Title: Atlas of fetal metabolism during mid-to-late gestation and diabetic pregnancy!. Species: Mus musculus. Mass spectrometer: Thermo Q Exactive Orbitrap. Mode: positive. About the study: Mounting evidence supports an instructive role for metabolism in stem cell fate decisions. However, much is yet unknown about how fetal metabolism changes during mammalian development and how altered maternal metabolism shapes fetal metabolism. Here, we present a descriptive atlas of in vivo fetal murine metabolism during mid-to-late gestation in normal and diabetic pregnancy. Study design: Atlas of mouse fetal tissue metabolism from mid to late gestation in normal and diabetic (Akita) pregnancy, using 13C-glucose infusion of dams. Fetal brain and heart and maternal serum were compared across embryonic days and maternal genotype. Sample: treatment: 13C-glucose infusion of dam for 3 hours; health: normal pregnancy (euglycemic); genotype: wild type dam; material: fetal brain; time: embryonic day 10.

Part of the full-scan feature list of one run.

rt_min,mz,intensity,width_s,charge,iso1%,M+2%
16.53,128.9475,2.1e4,24,-,-,-
16.53,780.8010,2.0e4,21,-,-,-
16.53,928.7558,1.5e4,24,-,-,-
16.53,782.7748,1.5e4,28,-,-,-
16.53,948.7644,1.5e4,14,-,-,-
16.53,717.3299,1.4e4,21,2,124,-
16.53,216.0661,1.3e4,45,-,-,-
16.53,405.1986,1.1e4,157,-,-,-
16.53,707.8097,1.0e4,21,-,-,-
16.53,875.7736,9.6e3,14,-,-,-
16.53,592.8004,9.4e3,21,-,-,-
16.53,537.8732,9.3e3,21,-,-,-
16.53,623.8267,9.2e3,14,-,-,-
16.53,658.7732,9.0e3,21,-,-,-
16.53,791.7926,7.9e3,18,-,-,-
16.53,980.2683,7.2e3,14,-,-,-
16.58,632.8461,1.5e5,28,1,8,-
16.58,716.8282,1.5e5,24,1,12,-
16.58,548.8640,1.2e5,31,1,8,-
16.58,800.8104,1.2e5,24,1,12,-
16.58,486.8638,1.1e5,31,1,6,-
16.58,424.8636,9.3e4,31,-,-,-
16.58,884.7930,8.9e4,24,1,17,-
16.58,570.8458,8.6e4,28,-,-,-
16.58,610.8642,8.4e4,31,1,10,-
16.58,446.8454,7.7e4,31,-,-,-
16.58,674.8371,7.6e4,24,1,10,-
16.58,654.8279,7.3e4,28,-,-,-
16.58,694.8462,6.8e4,28,1,10,-
16.58,758.8194,5.9e4,24,1,15,-
16.58,968.7753,5.8e4,24,1,15,-
16.58,738.8100,5.4e4,24,-,-,-
16.58,128.9142,5.3e4,24,-,-,-
16.58,778.8286,5.1e4,28,-,-,-
16.58,842.8017,4.9e4,24,1,17,-
16.58,705.8372,4.8e4,24,-,-,-
16.58,727.8189,4.3e4,24,-,-,-
16.58,747.8284,4.3e4,24,-,-,-
16.58,256.0584,4.3e4,87,-,-,-
16.58,621.8552,4.2e4,24,-,-,-
16.58,926.7843,4.1e4,21,-,-,-
16.58,853.7924,4.0e4,21,-,-,-
16.58,811.8015,4.0e4,21,-,-,-
16.58,590.8549,3.9e4,24,-,-,-
16.58,685.8282,3.9e4,24,-,-,-
16.58,508.8457,3.7e4,28,-,-,-
16.58,906.7744,3.6e4,24,-,-,-
16.58,643.8370,3.6e4,24,-,-,-
16.58,895.7838,3.2e4,24,-,-,-
16.58,937.7753,3.1e4,21,-,-,-
16.58,142.0054,2.8e4,80,-,-,-
16.58,831.8113,2.7e4,21,-,-,-
16.58,486.8379,2.6e4,31,-,-,-
16.58,873.8022,2.5e4,21,-,-,-
16.58,696.8190,2.5e4,21,-,-,-
16.58,212.0327,2.4e4,28,-,-,-
16.58,530.8293,2.4e4,28,-,-,-
16.58,946.7947,2.3e4,28,-,-,-
16.58,979.7664,2.3e4,21,-,-,-
16.58,559.8554,2.2e4,24,-,-,-
16.58,915.7936,2.1e4,21,-,-,-
16.58,990.7573,1.9e4,24,-,-,-
16.58,760.7921,1.7e4,24,-,-,-
16.58,665.8193,1.6e4,18,-,-,-
16.58,166.9748,1.5e4,73,-,-,-
16.58,864.7829,1.5e4,18,-,-,-
16.58,168.9375,1.5e4,21,-,-,-
16.58,843.3028,1.4e4,21,2,61,-
16.58,759.3208,1.4e4,18,2,62,-
16.58,675.3391,1.2e4,21,2,62,-
16.58,801.3118,1.2e4,18,2,116,-
16.58,720.7744,1.2e4,24,-,-,-
16.58,257.1490,1.2e4,59,-,-,-
16.58,633.3479,1.1e4,17,2,115,-
16.58,844.7738,1.1e4,18,-,-,-
16.58,927.2851,1.1e4,18,-,-,-
16.58,622.3572,1.1e4,21,-,-,-
16.58,885.2942,1.0e4,18,2,149,-
16.58,833.7827,1.0e4,14,-,-,-
16.58,517.8644,9.7e3,17,-,-,-
16.58,770.3120,9.7e3,18,-,-,-
16.58,804.7562,9.6e3,24,-,-,-
16.58,728.3206,9.3e3,18,-,-,-
16.58,581.8370,9.2e3,18,-,-,-
16.58,748.3299,8.4e3,14,-,-,-
16.58,969.2767,7.4e3,18,2,119,-
16.58,539.8448,7.3e3,17,-,-,-
16.58,896.2845,7.2e3,17,-,-,-
16.58,959.7557,7.1e3,14,-,-,-
16.58,70.3158,6.8e3,18,-,-,-
16.58,79.6471,6.4e3,14,-,-,-
16.58,832.3123,6.0e3,14,-,-,-
16.64,402.8816,1.5e5,31,1,5,-
16.64,252.9278,1.2e5,24,-,-,-
16.64,464.8818,1.0e5,31,-,-,-
16.64,380.8738,8.7e4,31,-,-,-
16.64,128.9930,6.3e4,17,-,-,-
16.64,442.8999,5.8e4,28,-,-,-
16.64,208.9382,4.7e4,31,-,-,-
16.64,128.9585,4.3e4,21,-,-,-
16.64,592.8275,3.9e4,28,-,-,-
16.64,128.9702,3.3e4,10,-,-,-
16.64,552.8097,3.0e4,28,-,-,-
16.64,614.8111,2.9e4,31,-,-,-
16.64,169.0031,2.4e4,21,-,-,-
16.64,128.9574,2.4e4,21,-,-,-
16.64,862.8113,2.4e4,28,-,-,-
16.64,358.8921,2.3e4,24,-,-,-
16.64,612.8368,2.0e4,24,-,-,-
16.64,636.7928,1.7e4,24,-,-,-
16.64,128.9335,1.6e4,14,-,-,-
16.64,184.9611,1.4e4,76,-,-,-
16.64,957.7853,1.4e4,21,-,-,-
16.64,128.9599,1.4e4,24,-,-,-
16.64,168.9691,1.4e4,28,-,-,-
16.64,528.8547,1.2e4,21,-,-,-
16.64,706.3386,9.7e3,21,-,-,-
16.64,664.3475,8.3e3,21,2,84,-
16.64,235.0122,7.6e3,17,-,-,-
16.64,790.3215,6.5e3,14,-,-,-
16.70,212.9354,1.5e5,24,-,-,-
16.70,105.0426,4.1e4,27,-,-,-
16.70,147.9979,3.8e4,24,-,-,-
16.70,850.7882,2.5e4,14,-,-,-
16.70,682.8239,2.2e4,14,-,-,-
16.70,766.8056,2.2e4,17,-,-,-
16.70,808.7971,2.2e4,14,-,-,-
16.70,228.9506,2.1e4,66,-,-,-
16.70,892.7794,1.7e4,14,-,-,-
16.70,861.7780,1.7e4,21,-,-,-
16.70,693.8136,1.6e4,14,-,-,-
16.70,777.7966,1.4e4,17,-,-,-
16.70,104.0085,1.4e4,21,-,-,-
16.70,819.7883,1.3e4,21,-,-,-
16.70,945.7626,1.1e4,17,-,-,-
16.75,128.9154,4.7e4,17,-,-,-
16.75,128.9679,2.8e4,10,-,-,-
16.75,724.8147,2.7e4,14,-,-,-
16.75,900.7667,2.6e4,14,-,-,-
16.75,713.8238,1.9e4,14,-,-,-
16.75,84.9117,1.8e4,24,-,-,-
16.75,640.8329,1.8e4,17,-,-,-
16.75,671.8327,1.8e4,14,-,-,-
16.75,629.8420,1.7e4,14,-,-,-
16.75,735.8054,1.6e4,14,-,-,-
16.75,598.8423,1.4e4,21,-,-,-
16.75,797.8058,1.3e4,14,-,-,-
16.75,143.9846,9.6e3,27,-,-,-
16.75,86.9091,8.4e3,14,-,-,-
16.75,144.9201,8.2e3,17,-,-,-
16.75,203.2228,5.2e3,42,-,-,-
16.82,290.8835,1.2e5,17,-,-,-
16.82,334.8731,1.1e5,17,-,-,-
16.82,396.8734,7.5e4,17,-,-,-
16.82,542.8560,6.4e4,17,-,-,-
16.82,356.8550,5.6e4,17,-,-,-
16.82,374.8914,4.4e4,17,-,-,-
16.82,648.8198,4.4e4,17,-,-,-
16.82,732.8018,4.3e4,17,-,-,-
16.82,564.8380,4.1e4,14,-,-,-
16.82,418.8555,3.7e4,17,-,-,-
16.82,816.7844,3.4e4,14,-,-,-
16.82,396.8475,3.3e4,17,-,-,-
16.82,502.8375,3.2e4,17,-,-,-
16.82,480.8558,3.1e4,14,-,-,-
16.82,670.8018,2.5e4,17,-,-,-
16.82,626.8379,2.4e4,17,-,-,-
16.82,440.8377,2.3e4,14,-,-,-
16.82,586.8196,2.3e4,17,-,-,-
16.82,462.8189,2.3e4,17,-,-,-
16.82,710.8197,2.2e4,17,-,-,-
16.82,458.8736,2.1e4,17,-,-,-
16.82,228.0063,1.1e4,45,-,-,-
16.82,447.3458,5.5e3,90,-,-,-
16.87,312.8912,1.6e5,17,-,-,-
16.87,228.9093,7.7e4,20,-,-,-
16.87,290.9094,7.2e4,20,-,-,-
16.87,186.9178,5.3e4,20,-,-,-
16.87,268.9015,3.4e4,17,-,-,-
16.87,664.7934,3.3e4,14,-,-,-
16.87,580.8118,3.1e4,14,-,-,-
16.87,144.9214,2.1e4,21,-,-,-
16.87,252.8893,1.9e4,14,-,-,-
16.87,152.9720,1.9e4,52,-,-,-
16.87,412.8215,1.9e4,14,-,-,-
16.87,714.7685,1.6e4,14,-,-,-
16.87,144.9334,1.6e4,24,-,-,-
16.87,726.7930,1.5e4,14,-,-,-
16.87,144.9327,9.1e3,17,-,-,-
16.93,328.8651,1.1e5,21,-,-,-
16.93,350.8470,6.8e4,17,-,-,-
16.93,306.8574,6.6e4,45,-,-,-
16.93,558.8297,5.2e4,17,-,-,-
16.93,412.8473,5.0e4,17,-,-,-
16.93,112.9799,4.6e4,45,-,-,-
16.93,144.8806,3.6e4,14,-,-,-
16.93,372.8289,3.3e4,17,-,-,-
16.93,596.7855,3.1e4,17,-,-,-
16.93,144.9458,3.0e4,31,-,-,-
16.93,680.7673,2.9e4,10,-,-,-
16.93,390.8653,2.9e4,17,-,-,-
16.93,268.8631,2.9e4,41,-,-,-
16.93,474.8475,2.5e4,14,-,-,-
16.93,272.0322,2.0e4,52,-,-,-
16.93,496.8294,2.0e4,14,-,-,-
16.93,144.9226,1.9e4,14,-,-,-
16.93,434.8294,1.9e4,17,-,-,-
16.93,160.8460,1.8e4,31,-,-,-
16.93,534.7851,1.6e4,38,-,-,-
16.93,618.7675,1.4e4,10,-,-,-
16.93,494.7669,1.4e4,35,-,-,-
16.93,160.8930,1.2e4,21,-,-,-
16.93,428.7964,1.2e4,41,-,-,-
16.93,330.8630,1.2e4,21,-,-,-
16.93,352.8450,1.1e4,24,-,-,-
16.93,78.9378,1.1e4,24,-,-,-
16.93,308.8555,1.0e4,41,-,-,-
16.93,200.9349,7.5e3,80,-,-,-
16.99,202.8917,7.2e4,34,-,-,-
16.99,306.8833,7.0e4,27,-,-,-
16.99,80.9543,5.9e4,27,-,-,-
16.99,244.8832,5.6e4,27,-,-,-
16.99,366.8210,5.0e4,41,-,-,-
16.99,574.8038,4.8e4,17,-,-,-
16.99,428.8212,4.4e4,41,-,-,-
16.99,136.0214,3.7e4,206,-,-,-
16.99,612.7593,3.4e4,41,-,-,-
16.99,144.9732,2.9e4,34,-,-,-
16.99,160.9548,2.8e4,28,-,-,-
16.99,160.9230,2.5e4,28,-,-,-
16.99,696.7415,2.5e4,38,-,-,-
16.99,388.8028,2.4e4,49,-,-,-
16.99,796.6971,1.8e4,35,-,-,-
16.99,512.8036,1.7e4,41,-,-,-
16.99,674.7587,1.5e4,28,-,-,-
16.99,284.8755,1.4e4,28,-,-,-
16.99,472.7859,1.2e4,38,-,-,-
16.99,308.8811,1.2e4,49,-,-,-
16.99,368.8188,1.1e4,45,-,-,-
16.99,246.8814,9.9e3,14,-,-,-
16.99,634.7408,9.3e3,42,-,-,-
16.99,578.7535,8.6e3,35,-,-,-
16.99,510.7413,8.3e3,35,-,-,-
17.04,344.8390,8.7e4,45,-,-,-
17.04,322.8314,5.7e4,52,-,-,-
17.04,590.7774,4.3e4,45,-,-,-
17.04,284.8370,3.6e4,45,-,-,-
17.04,628.7334,3.3e4,38,1,22,31
17.04,406.8394,2.7e4,31,-,-,-
17.04,712.7150,2.2e4,38,-,-,-
17.04,490.8215,2.1e4,38,-,-,-
17.04,528.7775,2.1e4,35,-,-,-
17.04,812.6710,1.9e4,24,-,-,-
17.04,346.8368,1.8e4,42,-,-,-
17.04,404.7769,1.7e4,52,-,-,-
17.04,124.9437,1.6e4,27,-,-,-
17.04,446.7931,1.5e4,45,-,-,-
17.04,690.7326,1.5e4,21,-,-,-
17.04,466.7774,1.5e4,45,-,-,-
17.04,164.8974,1.4e4,24,-,-,-
17.04,421.1724,1.3e4,76,-,-,-
17.04,592.7755,1.3e4,42,-,-,-
17.04,222.9014,1.2e4,21,-,-,-
17.04,550.7592,1.2e4,45,-,-,-
17.04,896.6537,1.1e4,35,-,-,-
17.04,734.6974,1.1e4,38,-,-,-
17.04,430.8191,1.0e4,45,-,-,-
17.04,78.9486,8.4e3,28,-,-,-
17.04,504.7334,6.5e3,24,-,-,-
17.04,762.6912,5.4e3,24,-,-,-
17.10,260.8570,1.4e5,24,-,-,-
17.10,298.8127,1.1e5,24,-,-,-
17.10,322.8572,8.6e4,24,-,-,-
17.10,276.8309,8.3e4,21,-,-,-
17.10,360.8128,7.4e4,28,-,-,-
17.10,218.8655,6.0e4,24,-,-,-
17.10,288.0061,5.5e4,59,-,-,-
17.10,243.9801,5.1e4,55,-,-,-
17.10,338.8311,5.0e4,17,-,-,-
17.10,232.8413,4.7e4,17,-,-,-
17.10,444.7951,4.5e4,49,-,-,-
17.10,277.0942,4.3e4,66,-,-,-
17.10,606.7514,4.2e4,49,-,-,-
17.10,238.8751,4.1e4,21,-,-,-
17.10,140.9174,4.0e4,24,-,-,-
17.10,382.7951,3.9e4,49,-,-,-
17.10,79.9902,3.4e4,24,-,-,-
17.10,460.7689,3.0e4,24,-,-,-
17.10,376.7868,2.9e4,21,-,-,-
17.10,300.8108,2.9e4,21,-,-,-
17.10,422.8132,2.8e4,21,-,-,-
17.10,262.8552,2.8e4,24,-,-,-
17.10,232.0399,2.8e4,59,-,-,-
17.10,338.8052,2.8e4,52,-,-,-
17.10,644.7071,2.7e4,21,-,-,-
17.10,506.7955,2.6e4,42,-,-,-
17.10,160.8802,2.6e4,24,-,-,-
17.10,622.7252,2.5e4,21,-,-,-
17.10,314.7866,2.4e4,17,-,-,-
17.10,728.6888,2.3e4,24,1,30,44
17.10,278.8291,2.3e4,17,-,-,-
17.10,160.8482,2.2e4,31,-,-,-
17.10,324.8549,2.1e4,62,-,-,-
17.10,522.7696,2.1e4,21,-,-,-
17.10,398.7692,2.1e4,24,-,-,-
17.10,180.8712,2.0e4,21,-,-,-
17.10,362.8107,2.0e4,28,-,-,-
17.10,160.9565,1.9e4,35,-,-,-
17.10,544.7515,1.8e4,28,-,-,-
17.10,744.6624,1.8e4,21,-,-,-
17.10,706.7060,1.5e4,21,-,-,-
17.10,608.7496,1.4e4,31,-,-,-
17.10,660.6807,1.3e4,14,-,-,-
17.10,750.6708,1.3e4,28,-,-,-
17.10,234.8394,1.2e4,21,-,-,-
17.10,828.6449,1.2e4,21,-,-,-
17.10,646.7055,1.1e4,21,-,-,-
17.10,462.7667,1.1e4,21,-,-,-
17.10,912.6280,1.1e4,24,-,-,-
17.10,160.9067,1.1e4,21,-,-,-
17.10,566.7330,1.0e4,45,-,-,-
17.10,384.7928,1.0e4,41,-,-,-
17.10,354.7791,1.0e4,28,-,-,-
17.10,378.7846,1.0e4,14,-,-,-
17.10,678.7088,1.0e4,31,-,-,-
17.10,476.7431,1.0e4,14,-,-,-
17.10,290.0040,1.0e4,52,-,-,-
17.10,766.6441,9.9e3,21,-,-,-
17.10,666.6892,9.5e3,24,-,-,-
17.10,420.7506,9.4e3,45,-,-,-
17.10,488.7602,9.4e3,31,-,-,-
17.10,130.9517,9.1e3,24,-,-,-
17.10,560.7253,9.0e3,14,-,-,-
17.10,424.8113,8.9e3,17,-,-,-
17.10,340.8037,8.4e3,45,-,-,-
17.10,790.6890,8.3e3,17,-,-,-
17.10,709.7106,8.3e3,17,-,-,-
17.10,400.7674,7.7e3,45,-,-,-
17.10,546.7493,7.1e3,42,-,-,-
17.10,834.6536,6.8e3,24,-,-,-
17.10,127.9527,5.9e3,17,-,-,-
17.10,390.8009,5.3e3,34,-,-,-
17.10,778.6649,5.1e3,13,-,-,-
17.16,198.9226,3.5e4,62,-,-,-
17.16,438.7872,1.5e4,17,-,-,-
17.16,143.9266,1.4e4,21,-,-,-
17.16,624.7236,1.3e4,17,1,60,-
17.16,94.9059,1.3e4,17,-,-,-
17.16,324.8294,1.2e4,42,-,-,-
17.16,176.9377,1.1e4,21,-,-,-
17.16,157.9794,9.6e3,70,-,-,-
17.16,245.9785,8.0e3,38,-,-,-
17.16,659.7325,7.6e3,21,-,-,-
17.16,250.0925,6.8e3,17,-,-,-
17.16,850.6279,6.5e3,17,-,-,-
17.16,432.2367,5.3e3,172,-,-,-
17.16,530.7757,4.8e3,21,-,-,-
17.21,89.0690,4.0e4,31,-,-,-
17.21,240.8859,2.4e4,59,-,-,-
17.21,650.7150,9.9e3,38,-,-,-
17.21,167.9451,5.3e3,21,-,-,-
17.27,250.1558,6.7e3,31,-,-,-
17.33,340.8812,6.8e3,14,-,-,-
17.33,242.8843,5.3e3,42,-,-,-
17.39,224.9121,4.9e4,49,-,-,-
17.39,212.1311,2.6e4,21,-,-,-
17.39,192.9647,9.9e3,21,-,-,-
17.39,218.1025,9.0e3,63,-,-,-
17.39,118.0723,6.9e3,69,-,-,-
17.39,456.8118,6.9e3,14,-,-,-
17.39,580.8116,6.8e3,14,-,-,-
17.39,718.7243,5.9e3,14,-,-,-
17.39,296.9173,5.2e3,14,-,-,-
17.39,118.0820,3.9e3,151,-,-,-
17.45,212.0595,4.1e4,56,-,-,-
17.45,226.9102,7.9e3,45,-,-,-
17.45,500.8683,5.5e3,42,-,-,-
17.51,406.8014,6.5e3,38,-,-,-
17.51,344.8538,6.2e3,28,-,-,-
17.51,304.8622,5.3e3,31,-,-,-
17.56,250.0939,5.3e3,21,-,-,-
17.56,112.0759,3.9e3,45,-,-,-
17.62,212.0138,3.7e4,24,-,-,-
17.62,422.7758,9.3e3,38,-,-,-
17.62,560.7248,7.3e3,18,-,-,-
17.62,118.1004,7.0e3,105,-,-,-
17.62,118.0524,6.2e3,190,-,-,-
17.62,360.8282,5.9e3,28,-,-,-
17.62,99.0557,4.4e3,102,-,-,-
17.62,118.0907,3.6e3,35,-,-,-
17.68,376.7868,2.5e4,21,-,-,-
17.68,314.7867,2.0e4,21,-,-,-
17.68,438.7872,1.4e4,21,-,-,-
17.68,320.8361,1.1e4,38,-,-,-
17.68,356.8036,9.9e3,31,-,-,-
17.68,476.7433,9.7e3,17,-,-,-
17.68,378.7846,9.0e3,18,-,-,-
17.68,438.7503,8.4e3,24,-,-,-
17.68,660.6804,7.6e3,14,-,-,-
17.68,638.6988,7.3e3,14,-,-,-
